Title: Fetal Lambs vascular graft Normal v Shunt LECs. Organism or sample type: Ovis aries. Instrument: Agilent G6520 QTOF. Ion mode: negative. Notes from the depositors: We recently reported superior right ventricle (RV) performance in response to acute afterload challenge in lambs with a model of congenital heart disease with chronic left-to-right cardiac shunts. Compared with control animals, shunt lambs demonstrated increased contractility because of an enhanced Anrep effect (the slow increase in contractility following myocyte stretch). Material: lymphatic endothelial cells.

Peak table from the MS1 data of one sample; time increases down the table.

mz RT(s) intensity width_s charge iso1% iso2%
194.935 475 1.0e3 13 - - -
293.182 475 9.1e2 5 - - -
264.157 476 2.1e3 11 - - -
691.976 477 1.3e3 214 - - -
247.059 477 1.0e3 6 - - -
269.247 477 8.9e2 9 - - -
209.005 478 9.7e2 20 - - -
276.946 479 1.6e3 38 - - -
265.148 480 1.6e3 26 - - -
232.925 481 9.5e2 46 - - -
416.805 481 8.9e2 9 - - -
305.215 482 1.6e3 13 - - -
208.071 482 1.2e3 57 - - -
180.999 482 1.2e3 29 - - -
188.939 482 1.2e3 31 - - -
218.926 483 1.1e3 10 - - -
1042.032 483 9.0e2 128 - - -
291.199 484 1.5e3 38 - - -
408.861 484 1.5e3 41 - - -
285.100 484 1.3e3 27 - - -
295.227 485 9.0e2 13 - - -
293.184 485 8.8e2 7 - - -
780.035 486 9.3e2 8 - - -
136.937 488 1.3e3 40 - - -
187.094 488 8.9e2 6 - - -
280.986 490 1.2e3 12 - - -
302.986 491 1.7e3 6 - - -
305.217 491 1.5e3 24 1 27 -
412.842 491 1.2e3 17 - - -
172.830 491 9.0e2 45 - - -
256.896 492 1.2e3 19 - - -
249.977 492 1.1e3 7 - - -
196.878 492 1.0e3 14 - - -
188.937 493 1.2e3 9 - - -
410.850 494 1.4e3 41 - - -
271.083 494 8.8e2 22 - - -
319.230 495 1.4e3 49 - - -
130.996 495 1.1e3 11 - - -
156.951 495 9.1e2 18 - - -
277.205 496 9.7e2 21 - - -
230.989 496 9.4e2 14 - - -
434.871 497 9.1e2 32 - - -
187.098 498 1.2e3 14 - - -
284.266 499 1.5e3 19 - - -
176.983 499 1.0e3 13 - - -
311.169 500 1.5e3 41 - - -
189.001 500 1.1e3 20 - - -
185.154 500 9.8e2 50 - - -
323.010 502 1.2e3 15 - - -
241.214 502 1.2e3 9 - - -
178.974 503 1.3e3 15 - - -
269.246 503 1.2e3 22 - - -
194.936 503 1.1e3 9 - - -
302.990 504 1.8e3 17 - - -
196.981 505 1.3e3 13 - - -
265.151 505 1.2e3 9 - - -
138.019 505 1.1e3 46 - - -
285.098 505 9.5e2 7 - - -
129.091 506 1.1e3 100 - - -
807.985 506 9.4e2 25 - - -
173.117 507 9.1e2 13 - - -
151.055 508 1.6e3 61 - - -
807.993 508 1.0e3 85 - - -
146.989 508 1.0e3 11 - - -
342.962 508 9.2e2 17 - - -
214.145 509 2.0e3 11 - - -
164.998 512 1.2e3 48 - - -
445.186 512 9.2e2 9 - - -
325.182 513 1.5e3 21 - - -
323.014 513 1.3e3 15 - - -
218.929 513 9.2e2 20 - - -
302.987 514 1.8e3 14 - - -
121.032 514 1.5e3 19 - - -
236.001 514 1.0e3 12 - - -
202.987 515 1.7e3 21 - - -
202.029 515 1.0e3 21 - - -
247.056 515 9.2e2 10 - - -
305.219 516 1.1e3 12 - - -
867.008 516 9.5e2 25 - - -
194.936 516 9.4e2 10 - - -
187.009 517 1.7e3 48 - - -
192.882 517 1.3e3 42 - - -
181.001 517 1.2e3 11 - - -
276.947 517 1.0e3 40 - - -
180.861 517 9.1e2 103 - - -
135.970 518 1.4e3 82 - - -
410.848 518 1.3e3 31 - - -
136.935 518 1.1e3 35 - - -
412.828 518 1.1e3 21 - - -
269.246 518 9.3e2 13 - - -
158.920 518 9.2e2 34 - - -
177.042 520 8.9e2 21 - - -
235.180 521 1.0e3 37 - - -
230.993 523 1.2e3 5 - - -
262.944 523 1.0e3 17 - - -
408.857 524 1.1e3 18 - - -
276.949 524 9.5e2 9 - - -
304.993 525 1.2e3 11 - - -
325.188 526 1.3e3 22 - - -
985.004 526 1.0e3 12 - - -
968.998 526 9.6e2 10 - - -
181.002 527 1.5e3 11 - - -
265.149 527 1.3e3 37 - - -
323.009 527 1.0e3 10 - - -
280.988 528 1.5e3 13 - - -
408.856 529 1.3e3 47 - - -
278.943 529 1.1e3 27 - - -
445.191 529 1.1e3 14 - - -
691.981 529 1.0e3 6 - - -
156.988 529 9.7e2 20 - - -
285.101 529 9.6e2 40 - - -
178.973 530 1.8e3 24 - - -
243.968 530 1.2e3 35 - - -
414.816 530 9.4e2 33 - - -
412.834 530 9.0e2 6 - - -
291.200 531 1.4e3 39 - - -
203.000 531 1.3e3 6 - - -
134.875 532 1.1e3 67 - - -
311.167 534 1.4e3 30 1 23 -
984.989 535 9.7e2 13 - - -
202.029 535 8.9e2 20 - - -
217.070 536 1.9e3 49 - - -
171.102 536 1.0e3 23 - - -
195.000 537 8.9e2 17 - - -
181.007 539 1.8e3 18 - - -
182.969 539 1.3e3 5 - - -
115.039 539 1.1e3 29 - - -
246.982 540 1.2e3 38 - - -
138.019 540 9.8e2 38 - - -
196.984 541 1.4e3 32 - - -
156.991 541 1.3e3 15 - - -
184.960 541 9.8e2 26 - - -
236.006 541 9.4e2 21 - - -
256.234 542 1.9e3 14 - - -
365.013 542 9.3e2 6 - - -
434.868 542 9.1e2 11 - - -
230.999 543 1.8e3 19 - - -
284.268 543 1.6e3 116 - - -
192.881 543 1.3e3 39 - - -
241.070 543 1.1e3 8 - - -
181.002 545 1.6e3 11 - - -
149.001 546 1.0e3 9 - - -
867.006 546 1.0e3 36 - - -
412.831 546 1.0e3 12 - - -
1176.236 546 8.9e2 51 - - -
134.878 547 1.1e3 7 - - -
232.923 547 9.3e2 9 - - -
436.859 547 9.2e2 27 - - -
254.904 548 1.4e3 8 - - -
305.220 548 1.3e3 36 - - -
280.984 548 1.2e3 16 - - -
342.958 549 9.5e2 47 - - -
176.988 550 1.2e3 38 - - -
168.836 550 9.5e2 38 - - -
422.841 551 1.3e3 44 - - -
178.864 551 9.4e2 52 - - -
256.899 552 1.6e3 64 - - -
170.832 552 1.5e3 76 - - -
151.058 552 1.3e3 13 - - -
249.975 552 1.2e3 61 - - -
285.098 553 8.8e2 27 - - -
130.997 555 1.0e3 7 - - -
414.810 556 1.1e3 6 - - -
422.846 556 1.1e3 21 - - -
133.006 556 9.3e2 18 - - -
194.878 557 1.3e3 19 - - -
958.971 557 1.2e3 78 - - -
172.830 557 1.2e3 27 - - -
305.212 557 1.2e3 10 - - -
136.963 557 1.1e3 13 - - -
997.012 557 1.0e3 46 1 31 -
325.187 557 1.0e3 20 - - -
420.847 557 9.0e2 12 - - -
1040.038 558 1.6e3 141 - - -
424.838 558 1.3e3 55 - - -
134.879 558 1.3e3 7 - - -
302.992 559 1.2e3 13 - - -
323.012 559 1.2e3 7 - - -
232.925 559 1.1e3 27 - - -
414.816 560 1.1e3 23 - - -
182.964 562 1.3e3 29 - - -
249.977 562 1.1e3 6 - - -
311.170 563 1.3e3 41 - - -
201.112 564 1.2e3 51 - - -
241.216 564 1.1e3 22 - - -
412.825 565 1.1e3 31 - - -
280.991 565 9.6e2 15 - - -
230.999 566 1.7e3 38 - - -
202.994 566 1.6e3 14 - - -
149.001 566 9.0e2 6 - - -
336.983 566 8.8e2 8 - - -
255.024 568 9.7e2 20 - - -
156.989 569 1.6e3 47 - - -
246.982 569 1.5e3 37 - - -
131.003 569 1.4e3 12 - - -
286.975 569 1.1e3 20 - - -
396.218 570 9.7e2 143 - - -
194.989 570 8.9e2 25 - - -
146.991 572 2.4e3 90 - - -
181.008 572 2.2e3 21 - - -
121.030 572 1.5e3 92 - - -
305.216 572 1.4e3 30 - - -
881.024 572 1.4e3 187 - - -
336.977 572 9.2e2 20 - - -
271.002 573 9.2e2 5 - - -
319.228 573 9.0e2 22 - - -
196.985 574 1.4e3 28 - - -
254.903 574 1.3e3 8 - - -
321.002 574 8.8e2 15 - - -
286.975 575 9.2e2 48 - - -
138.019 575 9.0e2 54 - - -
217.069 576 1.8e3 19 - - -
243.968 576 1.1e3 35 - - -
231.087 577 1.2e3 24 - - -
149.004 577 1.0e3 41 - - -
194.884 577 8.9e2 7 - - -
151.053 578 1.1e3 13 - - -
280.990 578 8.9e2 8 - - -
181.003 579 1.7e3 8 - - -
115.038 579 1.5e3 26 - - -
400.798 579 9.2e2 11 - - -
406.858 580 9.0e2 13 - - -
323.009 580 9.0e2 16 - - -
867.010 580 8.9e2 11 - - -
302.987 581 1.3e3 11 - - -
422.846 581 1.1e3 8 - - -
286.973 582 9.5e2 14 - - -
235.180 582 8.9e2 45 - - -
262.943 583 1.2e3 37 - - -
270.996 583 8.9e2 8 - - -
256.235 584 2.0e3 91 - - -
408.832 585 9.8e2 23 - - -
424.832 585 9.8e2 10 - - -
176.990 585 9.8e2 14 - - -
135.971 586 1.4e3 62 - - -
156.992 586 1.1e3 7 - - -
196.983 588 1.4e3 59 - - -
136.936 589 1.3e3 91 - - -
265.148 589 1.3e3 75 - - -
232.925 589 9.7e2 20 - - -
410.826 590 1.4e3 10 - - -
122.970 590 8.8e2 15 - - -
412.821 591 1.4e3 73 - - -
400.793 591 1.4e3 21 - - -
252.904 591 1.2e3 35 - - -
184.963 591 9.2e2 41 - - -
202.992 592 1.8e3 8 - - -
181.003 592 1.5e3 18 - - -
969.004 592 1.3e3 84 1 25 -
180.861 593 1.1e3 58 - - -
394.844 593 9.4e2 41 - - -
706.993 594 1.6e3 249 - - -
162.981 594 1.0e3 8 - - -
402.794 594 1.0e3 6 - - -
137.035 596 1.1e3 18 - - -
997.010 596 9.6e2 51 - - -
227.200 597 1.3e3 20 - - -
264.929 597 8.9e2 21 - - -
398.808 600 1.1e3 8 - - -
134.985 600 1.0e3 35 - - -
766.015 601 9.8e2 62 - - -
230.997 603 1.4e3 9 - - -
280.987 603 1.2e3 18 - - -
241.214 603 1.0e3 22 - - -
414.814 603 8.8e2 8 - - -
178.865 604 1.1e3 23 - - -
410.833 604 1.1e3 20 - - -
130.999 604 9.7e2 16 - - -
422.836 605 1.1e3 10 - - -
882.996 605 9.8e2 38 - - -
302.984 606 9.7e2 11 - - -
115.076 607 1.2e3 20 - - -
396.835 607 1.1e3 19 - - -
325.182 607 1.1e3 9 - - -
414.808 607 1.0e3 8 - - -
254.902 608 1.4e3 11 - - -
217.070 608 1.3e3 10 - - -
227.202 609 1.3e3 32 - - -
807.990 609 1.2e3 159 - - -
182.969 609 9.9e2 8 - - -
187.007 610 1.7e3 30 - - -
176.988 610 1.4e3 10 - - -
424.838 610 1.2e3 34 - - -
256.898 611 1.1e3 24 - - -
202.987 612 1.5e3 11 - - -
443.092 612 1.4e3 15 - - -
232.926 613 1.1e3 32 - - -
402.790 613 9.4e2 40 - - -
396.220 615 9.4e2 24 - - -
459.066 616 1.8e3 16 - - -
249.974 616 1.1e3 24 - - -
162.979 616 9.1e2 4 - - -
201.114 616 8.9e2 21 - - -
128.035 618 1.7e3 15 - - -
187.005 618 1.5e3 4 - - -
137.035 620 9.5e2 17 - - -
252.903 623 1.3e3 39 - - -
311.169 623 8.9e2 15 - - -
325.185 624 9.8e2 14 - - -
179.010 625 2.3e3 79 - - -
414.811 625 1.1e3 15 - - -
187.004 625 1.1e3 7 - - -
217.070 625 1.0e3 9 - - -
134.981 625 9.6e2 29 - - -
156.989 626 9.0e2 24 - - -
201.111 627 9.6e2 16 - - -
156.951 627 9.0e2 8 - - -
780.025 628 1.0e3 34 - - -
766.010 629 9.4e2 31 - - -
881.031 631 1.2e3 8 - - -
249.979 631 9.8e2 20 - - -
414.814 631 9.4e2 35 - - -
305.219 631 9.1e2 23 - - -
230.989 632 1.1e3 21 - - -
396.833 632 1.0e3 14 - - -
176.988 633 1.9e3 7 - - -
422.842 634 1.1e3 45 - - -
325.184 634 8.7e2 44 - - -
368.915 635 9.7e2 11 - - -
408.836 636 1.1e3 16 - - -
410.821 637 1.4e3 10 - - -
235.180 637 1.0e3 23 - - -
969.006 638 9.7e2 30 - - -
262.943 640 1.5e3 8 - - -
410.830 640 1.3e3 30 - - -
149.004 641 1.1e3 40 - - -
246.976 641 1.1e3 8 - - -
212.956 642 2.2e3 35 - - -
202.991 642 1.5e3 14 - - -
101.023 642 1.2e3 5 - - -
318.922 643 2.3e3 48 - - -
134.978 643 1.5e3 13 - - -
424.866 643 9.8e2 8 - - -
323.008 643 9.0e2 19 - - -
138.943 644 1.6e3 148 - - -
121.030 644 1.3e3 109 - - -
252.902 644 1.2e3 19 - - -
400.795 645 1.3e3 42 - - -
264.928 645 1.1e3 25 - - -
233.046 645 1.0e3 21 - - -
194.939 646 1.1e3 39 - - -
262.939 646 9.8e2 6 - - -
184.953 647 1.3e3 21 - - -
265.147 647 9.1e2 44 - - -
101.024 648 1.0e3 21 - - -
204.912 648 9.8e2 26 - - -
145.011 648 9.1e2 18 - - -
408.840 649 1.2e3 18 - - -
115.077 649 9.6e2 11 - - -
201.113 650 8.8e2 18 - - -
270.941 651 2.1e3 7 - - -
1040.030 651 1.4e3 6 - - -
422.838 651 9.1e2 6 - - -
394.844 652 8.9e2 6 - - -
256.234 653 1.3e3 18 - - -
254.961 653 1.1e3 25 - - -
280.236 653 9.5e2 44 - - -
484.865 653 8.8e2 12 - - -
284.268 654 1.1e3 61 - - -
424.873 655 1.6e3 19 - - -
227.200 656 1.3e3 16 - - -
456.833 656 1.1e3 10 - - -
189.943 656 1.0e3 8 - - -
474.859 656 9.4e2 6 - - -
310.877 656 9.3e2 22 - - -
420.858 656 8.8e2 8 - - -
98.952 657 1.7e3 143 - - -
352.861 657 1.3e3 25 - - -
490.861 657 1.1e3 36 - - -
418.872 657 1.0e3 14 - - -
246.905 657 9.1e2 20 - - -
180.863 657 8.9e2 10 - - -
270.945 658 2.4e3 6 - - -
444.900 658 8.9e2 8 - - -
258.943 659 1.4e3 7 - - -
166.992 659 9.5e2 59 - - -
218.951 660 2.2e3 25 - - -
956.975 660 1.6e3 171 - - -
338.938 660 1.6e3 10 - - -
149.004 660 9.7e2 61 - - -
394.853 660 9.5e2 8 - - -
368.931 661 9.7e2 11 - - -
174.976 661 8.8e2 7 - - -
134.978 662 1.4e3 24 - - -
398.812 662 1.3e3 6 - - -
222.929 662 1.2e3 26 - - -
432.884 662 9.4e2 4 - - -
134.982 663 1.2e3 6 - - -
1030.008 664 2.1e3 19 - - -
396.840 664 1.1e3 9 - - -
280.972 664 1.1e3 11 - - -
345.012 665 1.2e3 21 - - -
367.884 665 1.1e3 15 - - -
766.010 665 1.0e3 57 - - -
470.870 665 9.5e2 17 - - -
291.008 665 9.1e2 21 - - -
223.036 666 2.2e3 19 - - -
378.918 666 1.5e3 43 - - -
412.830 666 1.3e3 24 - - -
328.895 666 1.1e3 15 - - -
